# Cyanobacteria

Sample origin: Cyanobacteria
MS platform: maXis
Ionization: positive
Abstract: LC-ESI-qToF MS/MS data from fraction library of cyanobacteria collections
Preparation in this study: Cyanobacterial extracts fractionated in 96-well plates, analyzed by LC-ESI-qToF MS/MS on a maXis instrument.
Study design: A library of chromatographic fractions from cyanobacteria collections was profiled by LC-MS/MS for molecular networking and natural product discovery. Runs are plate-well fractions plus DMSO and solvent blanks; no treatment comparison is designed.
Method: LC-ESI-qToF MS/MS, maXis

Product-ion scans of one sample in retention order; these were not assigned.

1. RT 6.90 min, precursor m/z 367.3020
mz,intensity
365.144,100
350.279,71
344.884,63
328.142,66
325.212,60
321.181,63
306.922,72
301.234,72
290.106,57
286.315,57
269.106,60
261.772,73
203.119,58
173.132,72
166.026,67
157.124,55
139.036,59
135.110,71

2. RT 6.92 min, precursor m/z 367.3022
mz,intensity
365.044,65
361.172,69
353.205,61
347.257,100
333.140,64
322.989,61
319.227,86
286.315,75
286.102,61
278.000,62
275.091,77
269.143,68
249.285,82
233.100,69
232.256,61
229.031,68
221.012,66
166.940,73

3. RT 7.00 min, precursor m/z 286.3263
mz,intensity
284.329,100
284.295,35
268.297,10
259.240,10
248.942,9
238.097,9
229.184,9
189.162,9
184.172,10
175.146,16
161.095,10
159.118,10
151.124,9
125.138,9
109.100,9
105.943,11
103.078,10
95.084,9

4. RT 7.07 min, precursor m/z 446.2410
mz,intensity
444.339,100
425.427,46
424.170,43
393.923,56
386.238,45
366.226,46
348.976,49
333.176,50
323.196,47
309.326,42
264.947,50
261.144,47
247.156,42
236.109,42
231.060,44
219.096,52
187.142,48
107.969,52

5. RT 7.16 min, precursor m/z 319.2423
mz,intensity
317.207,100
280.884,56
279.199,53
279.096,41
277.151,40
275.123,39
259.950,40
242.289,45
235.168,39
221.136,41
207.121,58
205.115,44
196.126,44
195.026,44
183.118,46
181.018,49
180.986,45
105.068,49

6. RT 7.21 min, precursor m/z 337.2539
mz,intensity
335.232,6
319.224,11
274.111,5
264.167,15
263.161,100
262.948,4
262.097,4
251.165,5
249.143,11
237.142,11
235.129,6
222.157,33
207.136,6
179.106,5
167.068,4
165.087,6
121.062,17
110.034,7

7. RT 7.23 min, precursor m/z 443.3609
mz,intensity
441.316,68
377.262,73
372.966,70
372.009,82
355.689,86
340.147,68
331.394,86
321.135,77
320.226,77
314.143,71
305.147,100
303.133,71
299.076,68
285.134,93
275.104,68
250.059,86
235.904,84
107.964,87

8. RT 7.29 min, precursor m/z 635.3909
mz,intensity
607.723,3
448.203,3
434.896,3
380.210,3
338.143,3
337.228,4
331.228,5
331.177,8
330.175,31
329.171,100
322.330,3
321.227,3
320.307,3
320.223,13
319.224,34
303.178,3
235.129,4
217.050,4

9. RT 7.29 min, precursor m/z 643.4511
mz,intensity
339.241,13
338.236,39
337.233,100
330.175,26
329.171,100
319.219,10
318.120,7
313.885,8
263.158,17
262.732,8
236.131,16
235.127,45
231.747,7
222.164,8
206.168,7
165.081,7
149.088,7
128.829,7

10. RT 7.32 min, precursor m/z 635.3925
mz,intensity
552.741,8
448.186,7
357.132,7
350.185,8
337.262,7
335.198,7
331.238,8
329.169,42
321.213,7
320.227,40
319.222,100
318.924,8
290.896,8
224.133,9
217.044,13
185.141,9
149.091,7
139.118,9

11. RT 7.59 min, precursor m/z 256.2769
mz,intensity
241.995,54
237.193,57
237.147,50
214.947,56
213.926,71
212.083,64
211.003,53
206.952,63
201.152,52
193.908,59
175.152,50
157.096,100
137.095,51
135.051,57
133.101,51
131.904,59
109.096,53
107.084,56

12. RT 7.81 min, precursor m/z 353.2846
mz,intensity
351.257,100
336.277,40
313.332,45
311.236,41
307.204,48
303.292,45
288.923,44
276.969,46
251.281,42
251.095,46
249.137,40
194.127,41
159.123,47
151.112,39
141.070,39
131.084,39
112.024,40
76.971,39

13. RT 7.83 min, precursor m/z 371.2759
mz,intensity
369.237,100
350.771,20
350.245,18
312.192,21
292.980,20
290.149,20
265.192,20
225.138,21
213.148,19
213.122,18
185.098,31
171.113,17
169.101,18
161.133,32
145.048,22
133.107,21
127.111,17
91.053,18

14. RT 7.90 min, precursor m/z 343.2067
mz,intensity
319.208,72
316.157,70
311.138,79
304.931,79
301.154,100
282.923,70
274.249,89
257.155,75
230.963,72
220.876,80
185.135,74
143.082,75
139.085,98
138.084,75
131.082,80
128.060,79
113.099,85
91.051,75

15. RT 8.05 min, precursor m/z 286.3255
mz,intensity
284.295,99
241.280,61
220.927,100
215.207,51
204.884,58
198.124,68
194.907,51
171.118,75
161.133,47
131.082,75

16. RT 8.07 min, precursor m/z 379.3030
mz,intensity
377.267,63
376.284,76
358.227,85
356.060,100
341.189,69
290.759,65
285.832,63
261.900,76
244.145,75
228.104,62
221.862,76
218.881,70
203.096,62
196.815,82
161.090,70
145.942,94
145.103,61
99.081,69

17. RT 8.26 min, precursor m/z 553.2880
mz,intensity
538.502,83
533.792,80
517.326,89
500.401,88
486.993,72
486.865,72
423.225,89
414.873,89
391.257,75
382.235,74
378.319,100
348.296,80
291.177,69
247.043,71
226.957,74
204.068,82
194.996,69
193.155,89

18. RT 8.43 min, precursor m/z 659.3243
mz,intensity
657.412,90
655.437,94
591.873,56
545.931,60
537.366,60
484.948,56
482.335,59
456.836,100
403.264,58
332.054,60
277.179,96
253.159,60
244.124,62
242.178,78
227.182,72
205.172,69
175.077,78
110.019,55

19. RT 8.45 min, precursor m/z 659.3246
mz,intensity
657.439,51
655.919,57
603.409,56
589.126,53
576.323,52
558.286,60
552.741,52
513.346,49
433.300,56
404.921,49
400.241,62
389.295,52
383.922,64
297.058,55
277.172,100
226.952,95
186.120,57
93.002,60

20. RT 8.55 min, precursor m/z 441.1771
mz,intensity
439.152,24
407.173,13
406.179,18
405.175,76
404.180,35
403.177,100
391.157,6
389.167,6
383.193,8
369.197,10
368.205,11
367.202,16
351.161,6
349.169,10
320.139,7
319.140,6
317.144,14
299.138,11

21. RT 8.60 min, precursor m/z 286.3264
mz,intensity
284.294,87
272.163,65
269.223,47
269.167,39
268.297,41
266.902,43
261.137,45
252.124,40
243.167,45
233.087,50
220.932,100
207.101,48
200.109,57
170.133,48
153.823,47
139.110,47

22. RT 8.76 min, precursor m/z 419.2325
mz,intensity
386.231,5
385.230,34
384.237,21
383.232,100
371.216,4
370.214,4
369.210,9
362.254,3
361.258,2
331.220,4
329.220,14
296.143,2
285.185,3
283.180,4
266.182,3
173.096,4
148.181,2
145.082,2

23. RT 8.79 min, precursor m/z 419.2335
mz,intensity
386.237,5
385.231,39
384.235,11
383.233,100
371.218,9
369.219,12
361.243,7
359.166,4
358.219,11
353.257,6
347.254,6
330.250,4
329.219,9
284.173,4
283.181,11
278.153,4
226.149,4
169.107,3

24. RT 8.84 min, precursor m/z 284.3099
mz,intensity
268.296,100
256.255,77
242.246,49
231.946,49
215.873,49
207.201,59
205.138,54
196.048,52
192.196,65
173.097,56
164.176,60
159.120,51
156.172,52
152.837,74
151.151,56
139.113,54
136.048,58
97.062,47

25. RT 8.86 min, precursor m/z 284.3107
mz,intensity
282.281,100
282.177,89
268.299,85
265.243,80
260.986,100
231.062,83
223.171,83
220.184,81
215.003,76
200.924,85
185.078,81
163.092,89
135.116,76
127.150,87
118.076,76
116.112,89
102.091,87
48.024,93

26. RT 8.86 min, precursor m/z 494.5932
mz,intensity
492.361,62
478.392,62
455.779,57
444.826,67
429.294,62
356.900,66
337.871,66
328.740,54
306.100,57
288.922,100
281.248,57
257.148,74
242.283,62
242.193,66
235.049,55
226.945,70
221.927,57
167.068,60

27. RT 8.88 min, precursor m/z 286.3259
mz,intensity
284.293,100
268.297,14
236.078,6
232.132,6
228.128,9
224.890,6
216.822,6
199.201,6
185.116,6
181.104,6
173.787,7
165.142,8
162.972,8
157.079,6
149.135,6
144.136,7
123.118,9
91.054,7

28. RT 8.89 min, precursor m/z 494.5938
mz,intensity
492.591,32
489.195,30
463.042,28
448.852,39
438.239,38
429.294,33
404.000,33
369.235,33
367.043,28
362.341,29
288.923,46
277.108,28
275.163,33
270.324,100
183.086,30
181.042,41
158.958,27
107.091,30

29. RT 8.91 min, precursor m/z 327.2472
mz,intensity
325.266,53
325.236,60
316.730,68
311.183,46
299.243,46
291.907,59
287.325,47
285.274,100
284.301,46
282.892,61
281.241,55
267.274,48
239.164,62
233.839,56
217.913,51
212.132,62
184.118,64
178.103,55

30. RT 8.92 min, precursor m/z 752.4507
mz,intensity
750.456,10
732.407,10
713.384,11
712.380,30
711.374,60
710.383,40
709.377,100
703.737,10
695.336,19
693.343,14
637.803,10
614.246,10
577.498,14
526.651,11
357.907,10
331.194,9
277.091,10
226.958,10
